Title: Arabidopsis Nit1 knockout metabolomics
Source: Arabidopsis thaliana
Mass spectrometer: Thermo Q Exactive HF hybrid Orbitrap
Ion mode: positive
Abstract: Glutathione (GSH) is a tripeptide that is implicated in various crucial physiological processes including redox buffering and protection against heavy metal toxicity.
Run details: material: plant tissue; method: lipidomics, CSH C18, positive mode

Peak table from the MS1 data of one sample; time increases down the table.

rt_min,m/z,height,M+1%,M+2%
9.26,159.031,1.0e6,-,-
9.26,783.722,8.5e5,-,-
9.27,125.591,3.7e6,-,-
9.27,125.480,3.6e6,32,-
9.27,125.810,3.3e6,-,-
9.27,125.369,3.1e6,-,-
9.27,282.574,2.9e6,38,-
9.27,282.324,2.8e6,-,-
9.27,282.074,2.4e6,-,-
9.27,282.824,1.9e6,30,-
9.27,1129.465,1.8e6,99,63
9.27,1129.436,1.8e6,102,58
9.27,282.584,1.7e6,38,-
9.27,1129.171,1.7e6,101,68
9.27,282.334,1.6e6,-,-
9.27,282.084,1.4e6,-,-
9.27,1114.292,1.4e6,70,58
9.27,1179.324,1.3e6,88,-
9.27,282.834,9.7e5,26,-
9.27,1182.329,8.9e5,-,-
9.27,1198.396,5.8e5,114,-
9.27,126.032,5.5e5,-,-
9.29,787.581,2.9e6,53,-
9.29,151.076,1.8e6,-,-
9.29,767.720,1.4e6,-,-
9.29,829.566,1.2e6,58,-
9.29,667.547,7.6e5,-,-
9.29,1183.326,6.5e5,-,-
9.29,668.549,5.5e5,-,-
9.29,1008.840,4.9e5,-,-
9.30,191.659,4.6e6,17,-
9.30,191.665,3.1e6,16,-
9.30,191.910,2.7e6,-,-
9.30,191.915,1.8e6,-,-
9.30,304.214,1.1e6,-,-
9.30,353.248,7.6e5,-,-
9.30,531.421,6.7e5,-,-
9.30,489.374,5.3e5,-,-
9.30,463.358,6.8e5,-,-
9.30,599.483,6.1e5,40,-
9.30,341.321,5.1e5,-,-
9.31,214.102,9.6e5,-,-
9.32,770.663,2.5e6,-,-
9.32,794.683,1.7e6,46,-
9.32,409.383,8.8e5,26,-
9.32,752.637,8.3e5,-,-
9.32,793.662,8.0e5,-,-
9.32,273.258,6.6e5,-,-
9.32,789.584,6.1e5,-,-
9.32,839.592,5.6e5,-,-
9.32,223.685,5.0e5,-,-
9.32,557.436,5.0e5,-,-
9.32,655.622,5.0e5,-,-
9.32,831.568,5.0e5,-,-
9.32,964.836,1.0e6,93,41
9.32,915.687,8.3e5,75,-
9.33,873.695,1.5e6,61,26
9.34,191.071,1.3e6,-,-
9.34,543.493,1.1e6,38,-
9.34,863.692,7.8e5,48,-
9.34,922.788,7.7e5,69,-
9.35,880.719,3.0e6,61,22
9.35,706.651,1.8e6,54,17
9.35,279.153,9.6e5,13,-
9.35,214.101,8.3e5,-,-
9.35,885.675,6.9e5,60,-
9.37,163.133,1.8e6,-,-
9.40,413.267,3.3e6,28,-
9.40,302.145,2.2e6,-,-
9.40,920.773,7.7e5,60,-
9.40,994.860,7.6e5,69,27
9.40,999.816,6.1e5,71,31
9.40,436.343,5.6e5,34,-
9.43,324.217,2.2e6,22,-
9.43,317.115,6.0e5,-,-
9.43,323.197,5.1e5,15,-
9.44,132.138,6.4e5,-,-
9.48,160.076,9.0e5,7,-
9.52,890.552,5.2e5,55,-
9.54,150.027,3.3e6,-,-
9.54,687.682,2.0e6,63,15
9.54,727.674,1.9e6,61,16
9.54,890.050,5.9e5,48,-
9.54,704.708,8.9e5,55,18
9.55,141.001,4.5e6,-,-
9.56,896.789,6.3e5,77,28
9.57,1068.351,2.9e6,94,87
9.57,889.549,5.4e5,-,-
9.57,981.807,4.9e5,-,-
9.58,1016.845,3.1e6,84,32
9.58,163.133,1.9e6,-,-
9.58,369.352,5.3e5,32,-
9.58,410.779,4.9e5,53,-
9.59,1021.800,1.8e6,82,32
9.59,749.624,5.5e5,56,-
9.60,214.106,6.0e5,-,-
9.61,477.446,7.0e5,-,-
9.61,679.619,6.0e5,-,-
9.61,681.559,5.0e5,48,-
9.62,133.701,1.1e6,22,-
9.62,772.698,9.9e5,61,16
9.62,133.812,9.0e5,-,-
9.62,676.604,5.9e5,44,-
9.62,133.590,1.3e6,37,-
9.64,131.163,2.3e6,-,-
9.65,896.676,5.8e5,52,10
9.65,812.639,5.5e5,57,12
9.65,1036.871,5.3e5,79,51
9.65,383.331,5.0e5,28,-
9.66,795.612,5.9e5,63,22
9.66,1041.827,5.2e5,78,-
9.67,141.001,4.0e6,-,-
9.68,150.027,3.5e6,-,-
9.70,875.712,4.9e6,61,18
9.70,917.701,6.0e5,50,31
9.71,994.860,1.9e6,70,29
9.71,999.816,1.2e6,74,26
9.73,214.102,1.4e6,-,-
9.74,726.699,5.7e5,49,-
9.75,731.654,6.2e5,49,-
9.76,922.788,1.1e6,74,-
9.76,679.619,6.6e5,47,-
9.79,927.743,5.6e5,-,-
9.80,150.027,3.4e6,-,-
9.80,214.102,1.3e6,-,-
9.84,682.651,5.0e6,54,15
9.84,857.753,2.5e6,66,26
9.84,209.081,2.1e6,13,-
9.84,191.071,1.7e6,-,-
9.84,687.607,1.6e6,47,16
9.84,817.760,1.4e6,73,15
9.84,966.829,1.0e6,63,-
9.84,708.667,6.5e5,54,-
9.84,1022.892,6.4e5,66,31
9.84,794.720,5.6e5,57,-
9.84,697.582,5.1e5,-,-
9.84,673.593,5.1e5,68,-
9.86,214.074,6.2e5,-,-
9.89,812.730,2.0e6,49,17
9.89,545.509,1.0e6,51,-
9.89,411.786,6.3e5,55,-
9.89,817.685,6.2e5,75,25
9.89,697.582,5.6e5,-,-
9.91,695.575,4.3e6,54,-
9.92,1143.371,2.8e6,93,59
9.92,1142.370,2.4e6,-,-
9.93,203.180,5.1e5,15,-
10.01,817.685,9.8e5,70,20
10.01,477.446,7.5e5,41,-
10.01,779.669,6.1e5,57,-
10.02,545.509,3.4e6,43,9
10.02,774.714,1.0e6,52,-
10.03,163.133,1.7e6,-,-
10.05,877.727,3.3e6,-,-
10.07,878.731,2.2e6,28,-
10.08,903.743,2.4e6,-,-
10.08,846.756,1.2e6,49,23
10.08,710.594,1.1e6,-,-
10.08,839.669,1.0e6,62,27
10.08,129.102,5.1e5,-,-
10.08,905.750,5.1e5,34,-
10.09,279.145,5.1e5,-,-
10.10,409.384,3.4e6,31,6
10.10,704.636,3.2e6,58,16
10.10,131.163,2.5e6,-,-
10.10,709.591,2.0e6,-,-
10.10,904.746,1.5e6,-,-
10.10,683.575,3.8e6,50,13
10.10,1015.833,2.5e6,-,-
10.10,670.651,7.7e5,48,-
10.13,723.607,5.5e6,53,16
10.13,1014.829,3.2e6,-,-
10.13,1022.892,1.8e6,68,26
10.13,1019.784,1.5e6,77,24
10.13,279.153,1.1e6,14,-
10.13,1016.837,9.9e5,29,-
10.13,747.608,6.7e5,-,-
10.15,1027.847,1.0e6,78,29
10.16,150.027,3.5e6,-,-
10.16,924.803,2.2e6,72,21
10.16,929.759,1.0e6,74,22
10.17,681.635,1.4e6,61,17
10.19,323.197,4.9e5,-,-
10.20,686.646,3.0e6,49,13
10.21,759.685,1.7e6,49,12
10.21,754.730,1.6e6,62,27
10.22,790.782,2.1e6,51,22
10.22,425.802,7.4e5,57,-
10.23,141.001,4.3e6,-,-
10.23,214.102,1.5e6,-,-
10.25,214.106,6.3e5,-,-
10.26,994.860,1.9e6,76,31
10.26,999.815,1.2e6,62,26
10.31,545.509,3.1e6,45,10
10.31,845.716,1.1e6,59,28
10.31,713.565,7.0e5,63,-
10.31,173.156,6.3e5,-,-
10.31,710.682,6.1e5,60,-
10.32,840.761,5.2e6,63,22
10.32,1000.851,2.6e6,67,34
10.34,214.074,7.8e5,-,-
10.35,395.368,5.4e6,29,-
10.36,203.180,1.0e6,15,-
10.36,808.551,8.6e5,46,12
10.36,666.620,6.3e5,62,-
10.36,191.180,5.8e5,-,-
10.36,404.779,8.4e5,41,-
10.36,369.352,6.9e5,41,-
10.36,367.336,5.2e5,-,-
10.41,477.446,2.2e6,-,-
10.41,848.772,1.8e6,52,21
10.41,755.669,1.2e6,-,-
10.41,853.727,1.0e6,52,19
10.41,130.161,5.4e5,-,-
10.43,413.267,3.3e6,-,-
10.43,874.787,3.0e6,61,21
10.43,879.743,1.8e6,44,20
10.43,750.713,1.7e6,58,-
10.43,478.450,9.1e5,20,-
10.43,756.672,6.6e5,29,-
10.43,317.115,6.5e5,-,-
10.43,902.810,4.9e5,29,-
10.45,905.759,1.6e6,52,16
10.46,900.803,2.4e6,69,-
10.46,414.270,7.4e5,19,-
10.48,141.001,4.3e6,-,-
10.50,409.384,5.0e6,33,6
10.50,926.819,2.5e6,62,19
10.50,711.607,2.2e6,54,14
10.50,931.774,1.0e6,69,18
10.51,706.651,2.7e6,49,19
10.53,720.667,4.9e6,53,15
10.53,694.652,8.7e5,70,-
10.54,725.622,4.3e6,57,16
10.54,685.591,3.3e6,54,14
10.55,699.607,7.3e5,44,-
10.60,150.027,4.1e6,4,-
10.60,880.792,1.7e6,76,24
10.60,795.701,1.0e6,50,-
10.60,698.683,8.3e5,45,-
10.60,790.745,1.8e6,63,21
10.60,214.102,1.5e6,-,-
10.60,132.139,6.4e5,-,-
10.63,816.761,1.3e6,58,29
10.64,749.624,1.1e6,45,-
10.64,409.384,1.1e6,43,-
10.64,782.761,8.9e5,60,11
10.64,787.716,5.5e5,53,-
10.65,171.149,5.8e5,-,-
10.66,410.779,1.0e6,62,-
10.67,392.779,6.7e5,43,-
10.68,1022.892,5.2e6,69,32
10.68,847.732,3.0e6,66,19
10.68,209.081,2.1e6,11,-
10.68,1027.847,1.8e6,74,26
10.68,784.550,1.2e6,58,-
10.68,714.678,1.0e6,47,-
10.68,167.034,7.2e5,-,-
10.68,395.368,6.3e5,-,-
10.68,987.855,6.2e5,65,-
10.68,532.440,5.2e5,-,-
10.68,820.550,5.0e5,-,-
10.70,1075.004,6.9e5,34,-
10.70,1074.000,6.2e5,-,-
10.71,715.580,8.2e5,58,-
10.71,285.258,5.8e5,28,-
10.71,173.660,5.2e5,-,-
10.72,562.536,1.1e6,46,-
10.72,796.704,8.4e5,-,-
10.72,327.305,5.8e5,-,-
10.74,141.001,3.7e6,-,-
10.74,795.701,1.3e6,-,-
10.75,880.792,3.2e6,72,21
10.75,885.748,7.1e5,63,22
10.75,824.772,7.0e5,55,23
10.76,992.845,4.3e6,79,31
10.76,747.609,1.2e6,59,-
10.77,997.800,2.6e6,75,28
10.78,876.803,1.1e6,60,-
10.78,850.787,7.8e5,54,18
10.80,907.774,7.8e5,78,24
10.81,902.819,1.6e6,70,25
10.81,409.384,6.5e5,42,-
10.82,928.834,1.3e6,64,24
10.82,933.790,6.4e5,79,20
10.83,214.099,1.2e6,-,-
10.84,214.102,1.3e6,-,-
10.84,830.776,6.1e5,63,23
10.85,163.133,1.7e6,-,-
10.86,424.794,1.2e6,47,-
10.86,822.566,6.4e5,-,-
10.88,226.952,9.4e5,-,-
10.89,411.786,1.6e6,50,-
10.90,954.851,6.2e5,82,-
10.91,317.115,6.6e5,-,-
10.93,983.822,7.7e5,79,40
10.94,978.866,3.0e6,74,40
10.94,939.914,7.3e5,75,-
10.94,890.763,6.3e5,72,-
10.95,131.163,2.7e6,-,-
10.96,868.829,1.0e6,-,-
10.96,908.824,4.6e6,63,24
10.96,279.153,1.0e6,8,-
10.96,913.779,8.4e5,64,34
10.98,156.113,1.2e6,-,-
10.98,830.777,8.5e5,51,18
10.99,141.001,4.2e6,-,-
10.99,214.102,1.3e6,-,-
10.99,806.535,5.9e5,42,-
10.99,403.771,4.9e5,50,-
10.99,214.080,1.9e6,-,-
10.99,279.145,5.4e5,-,-
11.04,823.732,4.7e6,60,21
11.04,844.793,8.4e5,81,46
11.04,395.368,6.5e5,33,-
11.04,463.430,5.8e5,-,-
11.04,849.748,5.1e5,57,-
11.04,327.305,4.9e5,14,-
11.04,562.536,9.0e5,58,-
11.07,214.102,1.2e6,-,-
11.09,850.598,9.2e5,54,15
11.10,425.802,2.3e6,57,-
11.12,908.823,3.0e6,76,23
11.12,913.778,7.8e5,69,26
11.13,132.139,6.7e5,-,-
11.14,397.384,1.7e6,23,-
11.14,562.536,1.4e6,46,6
11.15,953.811,7.0e5,69,30
11.16,1020.876,5.4e6,81,30
11.16,948.855,5.2e6,73,26
11.16,747.609,1.6e6,54,16
11.16,1026.835,1.4e6,-,-
11.16,327.305,8.1e5,-,-
11.17,930.850,1.2e6,70,-
11.17,904.835,7.1e5,78,-
11.17,163.133,1.8e6,-,-
11.19,404.779,1.6e6,45,-
11.19,956.866,1.3e6,71,26
11.19,961.821,6.6e5,55,12
11.19,1000.850,5.8e5,90,38
11.20,808.550,2.0e6,47,15
11.20,1025.831,1.8e6,-,-
11.20,323.197,5.9e5,-,-
11.20,1027.838,5.8e5,-,-
11.21,150.027,4.2e6,10,-
11.25,413.267,3.9e6,23,4
11.25,858.808,1.5e6,63,23
11.27,214.074,6.3e5,-,-
11.28,722.683,3.8e6,57,18
11.29,910.839,5.0e6,81,26
11.29,915.795,1.1e6,68,26
11.29,613.572,5.7e5,62,-
11.30,727.638,2.4e6,49,14
11.30,1006.897,1.7e6,66,26
11.32,411.786,7.0e5,47,-
11.32,413.802,1.1e6,40,-
11.32,846.808,9.4e5,-,-
11.32,847.812,8.5e5,35,-
11.33,302.145,2.6e6,-,-
11.33,279.174,6.1e5,-,-
11.33,279.178,6.1e5,-,-
11.36,858.808,2.1e6,70,19
11.36,863.763,6.2e5,-,-
11.36,864.766,6.2e5,-,-
11.38,236.073,1.7e6,12,-
11.38,898.839,3.2e6,69,21
11.38,903.794,8.5e5,67,-
11.38,214.106,6.6e5,-,-
11.40,130.161,5.0e5,-,-
11.42,910.839,3.1e6,68,21
11.42,352.249,6.0e5,-,-
11.43,784.550,2.3e6,50,15
11.43,392.779,1.9e6,52,-
11.43,915.795,8.0e5,91,-
11.43,141.001,4.3e6,-,-
11.43,846.808,1.6e6,58,27
11.43,214.102,1.5e6,-,-
11.45,545.509,1.7e6,42,-
11.45,851.763,7.7e5,63,-
11.48,981.842,5.1e6,66,27
11.48,681.635,1.8e6,58,16
11.48,698.661,6.8e5,49,-
11.48,997.815,6.4e5,86,37
11.51,425.802,6.1e5,57,-
11.51,1004.910,4.9e5,-,-
11.52,880.834,6.7e5,73,25
11.52,958.882,6.5e5,62,-
11.52,279.142,5.7e5,-,-
11.52,1048.907,4.9e5,58,18
11.54,187.058,8.5e5,-,-
11.55,545.509,1.5e6,39,6
11.55,216.923,9.5e5,-,-
11.60,279.174,5.3e5,-,-
11.60,404.779,6.2e5,-,-
11.61,367.268,1.1e6,16,-
11.61,1059.001,1.0e6,80,30
11.61,912.855,9.7e5,79,31
11.61,891.794,7.9e5,63,18
11.61,613.572,7.7e5,51,-
11.61,492.405,6.9e5,-,-
